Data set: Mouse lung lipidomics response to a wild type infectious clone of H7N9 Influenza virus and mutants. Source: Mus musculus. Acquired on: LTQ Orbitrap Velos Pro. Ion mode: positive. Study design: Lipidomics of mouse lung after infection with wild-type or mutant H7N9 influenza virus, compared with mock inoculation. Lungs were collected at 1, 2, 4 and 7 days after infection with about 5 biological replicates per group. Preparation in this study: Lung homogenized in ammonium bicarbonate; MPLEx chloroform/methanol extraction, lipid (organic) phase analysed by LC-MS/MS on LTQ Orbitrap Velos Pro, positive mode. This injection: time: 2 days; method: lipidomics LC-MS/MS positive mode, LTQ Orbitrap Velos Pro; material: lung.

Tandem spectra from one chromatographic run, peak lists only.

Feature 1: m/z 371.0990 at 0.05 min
BEGIN PEAKS
101.059, 5
111.044, 8
116.967, 4
129.054, 9
149.044, 6
195.035, 22
266.998, 15
268.976, 4
279.955, 27
281.052, 4
283.096, 7
285.008, 100
289.952, 3
299.060, 5
339.041, 3
339.121, 17
355.068, 48
END PEAKS

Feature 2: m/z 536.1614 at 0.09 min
BEGIN PEAKS
147.065, 3
149.044, 58
167.055, 14
221.083, 11
223.062, 13
225.042, 4
239.094, 6
281.050, 73
299.060, 100
326.964, 5
341.016, 9
344.974, 24
355.067, 4
359.027, 16
415.035, 47
END PEAKS

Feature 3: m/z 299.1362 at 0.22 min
BEGIN PEAKS
184.037, 3
212.068, 3
214.084, 15
238.084, 8
255.110, 100
299.136, 32
END PEAKS

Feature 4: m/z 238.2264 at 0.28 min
BEGIN PEAKS
122.093, 6
139.118, 5
150.070, 4
153.065, 10
166.060, 8
167.092, 100
168.041, 3
178.113, 4
179.104, 4
193.171, 22
194.113, 6
195.110, 12
196.075, 5
207.954, 4
210.069, 7
219.190, 4
220.135, 23
221.146, 28
END PEAKS

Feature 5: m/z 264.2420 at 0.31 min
BEGIN PEAKS
167.075, 4
175.221, 5
177.139, 3
179.128, 6
191.091, 32
192.034, 5
193.119, 100
193.942, 4
204.236, 5
206.104, 3
207.101, 4
219.101, 11
220.117, 9
221.233, 11
223.011, 11
246.163, 14
247.153, 24
END PEAKS

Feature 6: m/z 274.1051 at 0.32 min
BEGIN PEAKS
190.084, 4
201.016, 14
203.031, 100
214.064, 9
214.083, 10
230.102, 9
231.063, 4
231.093, 5
231.109, 6
274.105, 15
END PEAKS

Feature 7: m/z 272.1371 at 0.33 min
BEGIN PEAKS
158.021, 7
185.045, 5
186.053, 8
212.068, 100
228.087, 27
229.095, 89
272.137, 39
END PEAKS

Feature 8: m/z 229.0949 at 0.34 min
BEGIN PEAKS
140.995, 15
144.019, 34
154.003, 6
158.022, 13
159.006, 33
160.037, 12
162.029, 17
169.026, 14
172.025, 9
176.008, 10
184.037, 7
185.045, 100
186.053, 8
187.036, 13
188.068, 16
197.032, 11
212.068, 74
229.095, 55
END PEAKS

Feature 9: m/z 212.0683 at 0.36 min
BEGIN PEAKS
136.964, 12
140.093, 14
142.858, 11
150.118, 17
151.096, 13
152.045, 71
166.193, 18
167.155, 17
168.089, 12
169.092, 32
170.129, 21
171.010, 32
178.214, 12
182.030, 13
183.965, 95
194.191, 100
195.096, 92
197.044, 17
END PEAKS

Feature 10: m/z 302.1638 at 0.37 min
BEGIN PEAKS
214.063, 31
229.047, 11
230.084, 5
230.101, 4
231.063, 100
231.090, 17
242.113, 13
258.114, 6
259.123, 4
273.141, 6
300.100, 12
END PEAKS

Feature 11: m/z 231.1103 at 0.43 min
BEGIN PEAKS
143.011, 3
146.014, 4
146.034, 20
160.037, 6
161.001, 5
162.053, 4
164.045, 8
174.052, 6
178.024, 8
187.041, 17
187.060, 89
188.068, 6
190.064, 4
190.084, 13
214.064, 14
214.084, 28
229.047, 7
231.110, 100
END PEAKS

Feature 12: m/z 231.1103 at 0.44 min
BEGIN PEAKS
174.009, 8
186.981, 27
188.127, 5
190.010, 20
214.033, 100
END PEAKS

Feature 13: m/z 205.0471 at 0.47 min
BEGIN PEAKS
95.992, 7
123.044, 4
135.137, 13
145.022, 19
145.963, 7
148.105, 5
149.105, 24
152.100, 6
159.072, 11
161.056, 47
162.073, 13
163.971, 100
176.851, 11
186.104, 10
187.114, 61
188.089, 49
END PEAKS

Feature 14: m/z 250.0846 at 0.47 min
BEGIN PEAKS
142.991, 1
145.006, 1
162.015, 2
162.032, 1
171.022, 2
173.037, 2
190.045, 3
204.013, 1
205.009, 3
205.025, 1
206.006, 1
206.029, 3
206.095, 1
207.024, 18
207.062, 1
208.075, 2
233.058, 1
250.084, 100
END PEAKS

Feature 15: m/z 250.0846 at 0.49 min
BEGIN PEAKS
179.061, 4
193.141, 5
204.979, 18
205.971, 96
206.985, 100
221.888, 5
232.260, 13
233.231, 9
END PEAKS

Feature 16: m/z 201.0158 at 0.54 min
BEGIN PEAKS
113.132, 4
114.062, 20
157.091, 5
158.158, 4
159.899, 100
183.073, 14
184.145, 5
END PEAKS

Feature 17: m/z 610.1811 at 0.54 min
BEGIN PEAKS
149.044, 16
167.054, 4
221.083, 27
239.094, 13
281.050, 14
285.008, 30
299.060, 18
344.974, 5
355.068, 100
400.982, 11
415.035, 10
418.993, 7
425.325, 3
END PEAKS

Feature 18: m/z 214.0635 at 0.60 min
BEGIN PEAKS
126.005, 9
129.973, 8
139.956, 8
142.061, 16
154.085, 9
158.028, 49
168.153, 8
169.131, 17
170.058, 10
171.022, 13
173.054, 56
177.183, 7
178.155, 10
186.073, 55
191.992, 17
196.111, 100
197.104, 78
199.017, 14
END PEAKS

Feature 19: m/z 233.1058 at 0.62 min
BEGIN PEAKS
173.071, 16
176.029, 9
188.214, 3
189.000, 45
189.971, 5
191.196, 4
192.010, 33
216.045, 100
216.819, 3
END PEAKS

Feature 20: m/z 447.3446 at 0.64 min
BEGIN PEAKS
85.103, 29
99.109, 10
141.056, 67
149.038, 13
289.078, 97
307.136, 45
343.090, 9
344.116, 5
384.306, 5
387.023, 12
402.026, 10
403.132, 17
404.402, 5
405.790, 10
429.314, 22
431.054, 100
431.977, 6
433.055, 6
END PEAKS

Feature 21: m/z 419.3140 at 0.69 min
BEGIN PEAKS
127.085, 52
149.032, 15
246.068, 12
275.127, 100
276.123, 8
293.133, 43
303.276, 5
315.047, 7
315.976, 4
348.143, 7
359.086, 12
360.092, 4
373.257, 5
374.322, 4
375.161, 6
401.061, 21
402.086, 6
405.432, 4
END PEAKS

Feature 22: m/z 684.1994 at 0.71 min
BEGIN PEAKS
149.044, 27
167.054, 5
221.083, 39
223.064, 5
225.041, 30
239.093, 16
281.050, 12
285.007, 23
295.103, 5
299.060, 16
341.016, 63
355.068, 62
359.026, 100
400.984, 6
418.992, 6
429.086, 30
475.001, 7
END PEAKS

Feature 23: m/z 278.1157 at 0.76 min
BEGIN PEAKS
173.037, 3
205.009, 20
207.024, 100
208.074, 13
216.079, 3
218.076, 9
231.042, 4
232.044, 12
233.057, 9
234.060, 23
235.055, 5
244.085, 4
278.116, 98
END PEAKS

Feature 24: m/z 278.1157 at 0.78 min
BEGIN PEAKS
206.111, 7
207.012, 100
207.842, 3
218.152, 4
233.077, 3
234.074, 31
235.134, 16
260.196, 6
END PEAKS

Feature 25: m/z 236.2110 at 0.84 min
BEGIN PEAKS
151.049, 17
154.094, 4
159.097, 8
164.077, 6
165.204, 22
175.904, 7
179.084, 40
180.066, 5
191.064, 100
191.914, 53
193.079, 23
194.124, 8
195.081, 45
200.154, 4
208.167, 6
214.124, 4
218.112, 36
219.082, 22
END PEAKS

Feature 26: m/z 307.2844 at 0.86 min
BEGIN PEAKS
153.060, 100
165.159, 14
195.199, 10
221.058, 32
222.197, 11
235.243, 11
236.269, 61
247.098, 32
249.094, 17
250.185, 9
262.256, 34
263.100, 27
264.021, 31
265.984, 14
279.274, 15
280.134, 12
289.074, 70
290.281, 35
END PEAKS

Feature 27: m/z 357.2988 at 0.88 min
BEGIN PEAKS
114.991, 42
133.057, 20
136.080, 10
165.130, 15
191.181, 8
192.160, 16
193.175, 13
205.183, 9
227.193, 15
245.172, 100
275.162, 19
286.230, 89
287.114, 8
297.138, 22
312.182, 13
313.167, 17
339.209, 23
340.212, 13
END PEAKS

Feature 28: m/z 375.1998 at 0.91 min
BEGIN PEAKS
221.141, 21
272.135, 79
275.241, 27
287.007, 21
303.255, 25
304.121, 89
312.022, 34
313.041, 29
315.166, 87
315.967, 19
318.244, 28
330.205, 76
331.033, 89
332.411, 20
333.853, 27
339.058, 23
357.120, 100
358.230, 72
END PEAKS

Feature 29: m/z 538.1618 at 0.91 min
BEGIN PEAKS
149.044, 100
150.043, 12
151.041, 26
167.054, 24
221.083, 15
223.062, 10
281.050, 54
282.050, 23
283.047, 70
299.060, 82
300.061, 34
301.057, 89
343.014, 10
344.973, 19
345.974, 10
346.972, 41
361.026, 16
417.032, 24
END PEAKS

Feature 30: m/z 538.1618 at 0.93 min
BEGIN PEAKS
280.998, 12
281.998, 5
282.958, 14
505.083, 39
519.890, 6
521.092, 100
END PEAKS

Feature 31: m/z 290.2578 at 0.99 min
BEGIN PEAKS
141.071, 43
149.999, 32
176.106, 99
190.197, 19
193.157, 39
205.088, 88
219.163, 99
227.194, 20
229.981, 74
230.986, 16
245.219, 97
246.099, 36
247.215, 68
248.237, 14
249.048, 15
261.898, 15
272.189, 50
273.137, 100
END PEAKS

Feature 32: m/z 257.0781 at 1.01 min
BEGIN PEAKS
127.057, 9
130.089, 10
155.069, 11
159.195, 10
173.053, 18
197.183, 16
202.131, 19
212.033, 18
214.183, 16
215.081, 12
215.966, 30
221.134, 9
221.793, 14
228.111, 100
229.033, 12
239.250, 68
240.194, 65
244.156, 16
END PEAKS

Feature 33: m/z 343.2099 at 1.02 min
BEGIN PEAKS
106.878, 18
121.917, 16
135.157, 19
151.121, 21
194.767, 15
229.923, 64
243.184, 31
244.931, 22
272.209, 36
316.270, 19
316.856, 49
320.852, 100
330.858, 19
END PEAKS

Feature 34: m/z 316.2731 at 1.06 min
BEGIN PEAKS
134.133, 17
150.142, 29
152.183, 15
193.250, 13
231.144, 25
245.174, 100
253.202, 27
256.055, 26
257.060, 56
271.225, 39
272.148, 16
273.180, 31
274.131, 22
275.001, 37
275.918, 12
280.950, 34
298.178, 49
299.212, 74
END PEAKS

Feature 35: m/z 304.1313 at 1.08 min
BEGIN PEAKS
165.138, 4
166.126, 6
167.133, 6
215.177, 4
232.023, 8
233.035, 100
233.848, 6
241.190, 4
244.261, 7
247.249, 3
259.156, 8
260.161, 9
261.068, 14
262.831, 4
268.138, 5
274.946, 4
286.223, 6
287.127, 23
END PEAKS

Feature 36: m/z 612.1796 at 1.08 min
BEGIN PEAKS
149.044, 26
221.083, 29
223.080, 13
239.093, 14
241.090, 9
281.049, 13
283.047, 11
285.007, 23
286.009, 12
287.005, 21
299.060, 14
300.059, 9
301.058, 11
355.068, 71
356.068, 36
357.066, 100
402.981, 12
417.031, 9
END PEAKS

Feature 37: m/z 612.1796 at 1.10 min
BEGIN PEAKS
221.062, 6
223.005, 5
281.058, 6
283.043, 6
355.021, 60
356.047, 33
356.999, 100
371.044, 4
373.063, 4
496.468, 4
549.093, 5
579.188, 8
590.748, 4
594.296, 7
595.348, 7
END PEAKS

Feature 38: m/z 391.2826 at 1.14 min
BEGIN PEAKS
113.081, 32
148.966, 90
166.987, 18
261.209, 14
279.132, 100
END PEAKS

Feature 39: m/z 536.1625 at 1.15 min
BEGIN PEAKS
147.065, 3
149.044, 54
167.055, 14
221.083, 13
223.062, 11
225.041, 4
239.094, 6
281.050, 72
299.060, 100
326.964, 5
341.016, 10
344.974, 23
359.027, 14
415.035, 45
END PEAKS

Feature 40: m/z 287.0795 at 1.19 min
BEGIN PEAKS
97.005, 4
149.119, 14
177.067, 100
205.047, 18
227.029, 5
227.079, 7
259.969, 4
END PEAKS

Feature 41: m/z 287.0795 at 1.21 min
BEGIN PEAKS
176.139, 5
176.999, 100
185.141, 6
187.000, 4
205.033, 43
226.928, 50
230.288, 4
231.256, 7
242.239, 4
244.272, 7
245.159, 9
246.151, 10
251.146, 8
258.152, 11
259.148, 5
264.256, 3
268.960, 26
270.079, 31
END PEAKS

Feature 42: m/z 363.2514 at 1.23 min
BEGIN PEAKS
99.124, 42
148.937, 15
205.134, 9
247.020, 100
265.094, 27
292.294, 5
300.328, 3
305.275, 5
318.255, 10
319.093, 6
320.086, 3
327.265, 4
335.849, 8
345.173, 25
346.071, 5
END PEAKS

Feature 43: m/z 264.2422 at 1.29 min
BEGIN PEAKS
191.210, 37
193.132, 100
193.837, 6
219.194, 7
220.111, 5
235.236, 5
246.138, 14
247.223, 6
END PEAKS

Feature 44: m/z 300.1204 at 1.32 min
BEGIN PEAKS
212.098, 3
229.028, 100
240.012, 11
255.115, 3
257.058, 22
258.912, 3
271.167, 4
282.181, 8
283.162, 11
298.132, 3
END PEAKS

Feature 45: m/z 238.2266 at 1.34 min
BEGIN PEAKS
98.079, 6
132.067, 9
151.060, 7
153.059, 13
167.129, 100
179.151, 9
180.900, 6
182.196, 10
192.187, 5
193.116, 18
194.035, 11
195.044, 13
196.159, 16
197.166, 23
197.972, 22
210.128, 19
220.090, 62
221.056, 21
END PEAKS

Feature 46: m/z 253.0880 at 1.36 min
BEGIN PEAKS
125.084, 3
141.103, 5
149.122, 3
176.024, 4
181.925, 7
193.027, 13
194.978, 21
197.108, 8
207.178, 7
208.790, 38
211.121, 8
212.009, 3
217.269, 13
235.126, 100
235.808, 9
END PEAKS

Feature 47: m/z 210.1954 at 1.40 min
BEGIN PEAKS
139.147, 16
150.022, 20
164.147, 3
165.133, 100
165.806, 6
168.970, 4
182.059, 5
192.079, 17
193.064, 7
END PEAKS

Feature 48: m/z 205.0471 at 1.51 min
BEGIN PEAKS
109.095, 7
145.154, 5
146.078, 4
147.121, 8
148.999, 9
159.143, 4
161.038, 30
162.940, 5
163.970, 100
177.115, 6
186.073, 6
187.060, 18
END PEAKS

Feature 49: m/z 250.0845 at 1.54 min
BEGIN PEAKS
136.179, 4
147.172, 3
170.178, 3
179.125, 8
189.214, 4
204.849, 20
206.033, 100
207.024, 79
208.003, 6
222.203, 5
232.232, 20
241.723, 6
END PEAKS

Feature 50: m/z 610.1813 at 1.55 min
BEGIN PEAKS
149.044, 15
167.055, 3
221.083, 25
239.094, 13
266.997, 4
281.050, 14
285.008, 27
299.060, 18
344.976, 4
355.068, 100
400.983, 11
415.035, 9
418.994, 7
END PEAKS

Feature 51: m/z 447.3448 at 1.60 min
BEGIN PEAKS
99.100, 21
141.089, 75
149.053, 12
166.974, 5
288.990, 100
307.214, 39
342.151, 4
358.686, 5
360.978, 4
361.971, 6
376.162, 4
384.438, 5
402.285, 10
403.138, 5
429.201, 14
430.240, 12
431.083, 91
432.290, 5
END PEAKS

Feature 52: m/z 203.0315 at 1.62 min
BEGIN PEAKS
114.101, 6
143.118, 11
157.045, 5
159.122, 7
160.191, 7
161.953, 100
184.858, 10
186.205, 4
END PEAKS

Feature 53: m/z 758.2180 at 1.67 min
BEGIN PEAKS
149.044, 65
167.055, 14
221.083, 34
225.042, 31
239.094, 18
262.788, 5
276.051, 5
281.049, 80
285.009, 14
299.060, 100
341.016, 38
344.974, 17
355.068, 49
356.072, 5
359.027, 77
415.035, 48
429.086, 9
595.861, 5
END PEAKS

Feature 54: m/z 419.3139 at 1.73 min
BEGIN PEAKS
85.089, 17
127.009, 41
148.878, 10
265.314, 4
275.049, 100
293.210, 39
356.240, 4
374.047, 4
375.241, 4
383.255, 7
400.984, 13
401.974, 6
END PEAKS

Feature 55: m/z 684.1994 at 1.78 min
BEGIN PEAKS
149.044, 25
167.054, 5
221.083, 32
223.062, 6
225.042, 27
239.094, 18
281.050, 13
285.008, 22
295.104, 4
299.060, 15
341.016, 63
355.068, 63
359.027, 100
400.984, 12
418.994, 7
429.087, 32
474.999, 4
END PEAKS

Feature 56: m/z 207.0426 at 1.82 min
BEGIN PEAKS
107.099, 15
109.086, 13
123.076, 31
135.074, 7
145.116, 7
147.107, 22
150.093, 7
160.923, 5
161.968, 9
163.019, 21
164.911, 17
166.183, 10
179.101, 18
189.136, 100
END PEAKS

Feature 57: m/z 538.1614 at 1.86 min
BEGIN PEAKS
149.044, 97
151.041, 23
167.055, 21
221.082, 11
223.063, 12
281.050, 76
282.051, 32
283.047, 81
299.060, 82
300.061, 38
301.057, 100
341.018, 10
343.014, 12
346.972, 29
361.025, 21
415.035, 11
416.036, 14
417.033, 85
END PEAKS

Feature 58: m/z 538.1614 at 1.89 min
BEGIN PEAKS
281.055, 10
282.086, 3
283.080, 13
504.453, 3
505.139, 42
520.313, 10
521.176, 100
END PEAKS

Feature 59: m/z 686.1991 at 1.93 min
BEGIN PEAKS
221.057, 6
340.995, 10
342.102, 6
342.961, 6
355.075, 14
356.126, 7
357.119, 15
371.156, 7
429.089, 39
430.120, 33
431.060, 100
668.110, 8
669.257, 6
END PEAKS

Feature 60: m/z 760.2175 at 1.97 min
BEGIN PEAKS
281.035, 74
282.103, 21
283.161, 44
341.047, 10
355.122, 25
357.092, 27
417.429, 9
429.135, 26
430.166, 20
431.188, 45
445.368, 9
503.216, 34
504.228, 36
505.145, 100
521.606, 7
574.899, 6
588.323, 7
742.427, 16
END PEAKS

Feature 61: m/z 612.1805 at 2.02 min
BEGIN PEAKS
149.044, 20
167.055, 7
221.083, 27
223.080, 9
239.094, 10
281.050, 12
283.047, 7
285.009, 25
286.007, 8
287.005, 22
299.060, 14
301.057, 8
355.067, 60
356.068, 34
357.065, 100
402.979, 16
417.033, 13
420.991, 10
END PEAKS

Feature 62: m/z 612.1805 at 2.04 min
BEGIN PEAKS
221.031, 6
223.084, 4
281.071, 4
283.019, 4
355.015, 49
356.018, 28
357.007, 100
371.140, 3
372.958, 6
427.313, 4
579.118, 7
593.710, 4
595.313, 7
END PEAKS

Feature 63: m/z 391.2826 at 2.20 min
BEGIN PEAKS
113.051, 34
148.931, 100
166.952, 21
261.025, 20
279.105, 98
END PEAKS

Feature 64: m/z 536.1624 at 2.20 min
BEGIN PEAKS
147.065, 3
149.044, 54
167.055, 14
221.083, 12
223.062, 10
225.042, 4
239.094, 6
281.050, 77
299.061, 100
326.964, 5
341.016, 10
344.975, 24
359.027, 16
415.035, 45
END PEAKS

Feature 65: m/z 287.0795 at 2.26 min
BEGIN PEAKS
152.860, 3
177.058, 100
201.120, 3
205.232, 10
227.045, 26
242.189, 10
243.083, 6
246.018, 6
269.229, 30
270.151, 35
END PEAKS

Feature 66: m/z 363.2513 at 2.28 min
BEGIN PEAKS
99.075, 33
149.053, 19
247.153, 100
265.136, 18
321.789, 4
345.101, 22
346.265, 3
END PEAKS

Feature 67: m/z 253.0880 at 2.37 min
BEGIN PEAKS
110.962, 4
125.122, 4
141.184, 3
151.148, 5
175.029, 10
177.048, 9
193.188, 4
195.077, 18
196.058, 5
197.120, 6
208.223, 5
209.094, 12
210.932, 19
217.275, 18
235.196, 100
235.937, 3
END PEAKS

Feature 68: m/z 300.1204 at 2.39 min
BEGIN PEAKS
203.107, 19
212.246, 6
229.037, 100
229.787, 3
240.131, 22
254.141, 8
255.191, 14
256.022, 4
257.123, 35
258.320, 16
258.950, 16
264.087, 5
269.177, 6
282.056, 76
283.108, 76
283.929, 12
291.826, 4
298.164, 26
END PEAKS

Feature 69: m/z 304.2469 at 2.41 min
BEGIN PEAKS
113.085, 15
141.063, 18
164.980, 9
167.177, 19
204.250, 8
213.946, 15
233.036, 91
241.236, 39
242.938, 8
244.046, 32
255.948, 18
259.000, 28
260.035, 18
262.024, 16
262.985, 42
269.017, 28
286.053, 77
287.185, 100
END PEAKS

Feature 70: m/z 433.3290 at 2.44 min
BEGIN PEAKS
85.119, 9
127.120, 20
141.150, 20
210.971, 12
275.136, 23
279.250, 9
289.196, 32
293.295, 8
307.245, 10
318.990, 17
320.095, 10
320.925, 100
321.815, 8
322.932, 72
343.217, 9
388.351, 14
415.331, 19
416.272, 7
END PEAKS

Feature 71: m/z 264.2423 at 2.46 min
BEGIN PEAKS
71.992, 4
143.976, 5
163.825, 6
167.091, 7
191.179, 50
193.202, 100
194.186, 8
204.114, 15
207.242, 4
219.103, 25
220.124, 8
223.028, 6
223.920, 5
229.237, 18
235.265, 5
236.252, 4
246.167, 34
247.068, 17
END PEAKS

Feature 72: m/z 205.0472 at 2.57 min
BEGIN PEAKS
85.057, 3
120.098, 5
121.102, 4
132.971, 7
144.957, 26
147.024, 3
159.039, 6
160.035, 7
160.966, 9
163.832, 100
173.018, 9
182.001, 6
187.128, 21
187.981, 8
194.885, 3
END PEAKS

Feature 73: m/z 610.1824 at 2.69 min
BEGIN PEAKS
149.044, 14
167.055, 4
221.083, 28
239.093, 13
266.998, 4
281.050, 15
285.008, 29
299.060, 19
344.975, 5
355.068, 100
400.983, 11
415.034, 8
418.992, 7
453.148, 5
509.208, 10
565.272, 5
END PEAKS

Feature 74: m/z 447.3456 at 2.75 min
BEGIN PEAKS
141.100, 8
154.962, 4
211.104, 4
289.181, 11
307.320, 5
311.270, 61
312.133, 4
391.192, 100
402.253, 4
429.367, 7
430.344, 7
431.139, 15
END PEAKS
